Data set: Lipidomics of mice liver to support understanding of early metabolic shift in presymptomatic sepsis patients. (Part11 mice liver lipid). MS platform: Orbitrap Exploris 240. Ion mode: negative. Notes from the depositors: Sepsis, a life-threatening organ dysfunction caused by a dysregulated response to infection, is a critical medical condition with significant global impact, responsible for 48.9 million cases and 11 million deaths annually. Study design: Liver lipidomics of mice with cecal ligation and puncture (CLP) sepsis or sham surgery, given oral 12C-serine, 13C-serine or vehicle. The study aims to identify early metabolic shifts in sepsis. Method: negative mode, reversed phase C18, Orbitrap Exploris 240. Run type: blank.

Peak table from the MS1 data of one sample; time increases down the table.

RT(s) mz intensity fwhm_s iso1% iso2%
671 452.844 2.7e4 11 - -
672 312.857 2.8e4 9 - -
672 758.767 3.5e4 4 - -
672 482.869 3.1e4 6 - -
672 290.873 2.8e4 9 - -
672 598.854 2.8e4 11 - -
673 256.946 2.5e4 5 - -
674 780.761 3.3e4 7 - -
674 440.909 3.3e4 54 - -
674 836.778 3.3e4 28 - -
674 655.824 2.7e4 7 - -
676 222.811 2.9e4 17 - -
676 299.919 2.9e4 21 - -
676 427.858 2.8e4 11 - -
676 250.980 2.7e4 23 - -
676 340.203 2.5e4 9 - -
676 616.224 3.0e4 13 - -
676 201.822 2.4e4 23 - -
677 433.871 3.4e4 114 - -
677 504.804 2.8e4 28 - -
678 212.946 3.9e4 46 - -
678 362.940 3.8e4 9 - -
678 306.858 3.4e4 82 - -
678 774.745 3.2e4 23 - -
678 790.783 2.7e4 17 - -
678 463.896 2.6e4 5 - -
678 200.859 5.2e4 5 - -
678 244.895 4.6e4 27 - -
678 227.795 4.6e4 9 - -
678 618.785 4.3e4 4 - -
678 351.941 3.3e4 19 - -
678 310.906 3.2e4 13 - -
678 241.946 2.6e4 6 - -
679 231.871 3.2e4 28 - -
679 684.826 3.2e4 13 - -
679 598.794 2.6e4 5 - -
680 616.839 3.0e4 19 - -
680 589.833 2.5e4 5 - -
681 370.886 4.2e4 11 - -
681 309.860 2.7e4 21 - -
681 612.829 2.6e4 3 - -
681 519.849 2.6e4 8 - -
682 656.809 3.4e4 11 - -
682 630.804 2.8e4 13 - -
682 706.760 2.7e4 7 - -
682 842.732 2.6e4 9 - -
682 389.891 3.9e4 44 - -
682 625.803 3.1e4 11 - -
684 640.837 3.7e4 9 - -
684 441.892 3.5e4 47 - -
684 646.783 3.4e4 5 - -
684 655.823 2.7e4 3 - -
684 501.859 2.6e4 18 - -
685 320.849 2.5e4 18 - -
685 227.495 2.5e4 19 - -
686 556.806 2.6e4 12 - -
686 758.764 3.1e4 11 - -
687 222.842 2.9e4 14 - -
687 684.827 2.5e4 5 - -
688 260.983 2.7e4 13 - -
688 391.031 2.7e4 33 - -
688 310.859 4.2e4 11 - -
688 230.766 3.7e4 9 - -
688 273.827 3.3e4 5 - -
688 351.941 2.9e4 17 - -
688 503.140 2.8e4 9 - -
688 784.764 2.7e4 19 - -
688 366.910 2.6e4 7 - -
689 263.852 4.0e4 36 - -
689 587.836 2.8e4 14 - -
689 322.904 2.5e4 9 - -
690 234.761 3.3e4 106 - -
690 326.904 2.5e4 41 - -
690 318.851 2.4e4 7 - -
690 300.003 2.8e4 19 - -
690 463.896 2.6e4 6 - -
690 519.851 2.5e4 4 - -
690 488.821 2.5e4 8 - -
691 217.850 2.8e4 35 - -
692 462.879 3.9e4 19 - -
692 728.812 3.6e4 28 - -
692 692.778 2.6e4 11 - -
692 388.874 3.6e4 13 - -
692 222.811 3.0e4 24 - -
693 656.808 2.7e4 9 - -
693 317.891 2.5e4 23 - -
693 754.754 2.5e4 9 - -
694 619.787 3.2e4 19 - -
694 634.762 3.1e4 32 - -
694 346.881 2.8e4 13 - -
694 842.733 2.8e4 7 - -
695 515.115 2.8e4 6 - -
696 716.778 2.6e4 9 - -
696 495.845 2.5e4 11 - -
698 436.816 3.5e4 34 - -
698 293.179 3.1e4 9 - -
698 384.935 2.7e4 27 - -
698 307.897 2.6e4 5 - -
698 379.922 2.5e4 7 - -
698 904.766 3.1e4 13 - -
